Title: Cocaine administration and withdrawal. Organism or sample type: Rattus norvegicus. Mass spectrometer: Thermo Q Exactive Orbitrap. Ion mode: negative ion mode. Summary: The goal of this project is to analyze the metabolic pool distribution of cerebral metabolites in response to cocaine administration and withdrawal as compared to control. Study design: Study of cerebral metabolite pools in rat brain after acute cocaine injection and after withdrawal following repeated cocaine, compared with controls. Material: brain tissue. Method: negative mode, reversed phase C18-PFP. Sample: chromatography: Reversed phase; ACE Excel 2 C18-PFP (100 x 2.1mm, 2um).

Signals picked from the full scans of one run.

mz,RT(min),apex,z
355.3,4.79,6.7e3,-
359.3,4.80,3.5e4,1
381.3,4.80,1.8e4,-
227.1,4.81,1.6e4,-
348.1,4.81,1.1e4,1
502.3,4.81,8.7e3,1
374.2,4.82,2.1e4,1
145.0,4.82,1.3e4,-
507.0,4.82,8.5e3,1
228.3,4.82,7.6e3,-
209.2,4.82,7.5e3,-
528.0,4.82,5.6e3,-
406.3,4.83,2.2e4,1
317.3,4.83,1.2e4,-
471.3,4.83,8.3e3,-
428.4,4.83,8.3e3,-
427.4,4.83,6.2e3,-
405.3,4.84,1.4e4,-
534.4,4.84,5.6e3,-
999.8,4.85,2.7e4,-
345.4,4.85,2.7e4,1
344.5,4.85,2.4e4,-
343.5,4.85,1.8e4,-
334.6,4.85,1.0e4,-
342.5,4.85,9.8e3,-
260.1,4.85,8.1e3,-
341.4,4.85,7.9e3,-
340.5,4.85,6.9e3,-
452.4,4.85,6.3e3,-
338.3,4.85,6.0e3,-
172.0,4.85,6.0e3,-
857.2,4.86,3.2e4,-
836.9,4.86,5.7e3,-
335.3,4.86,3.1e4,1
541.4,4.86,2.6e4,1
419.0,4.86,1.8e4,1
441.3,4.86,1.3e4,-
388.2,4.86,6.4e3,-
328.3,4.86,5.9e3,-
524.7,4.86,5.8e3,-
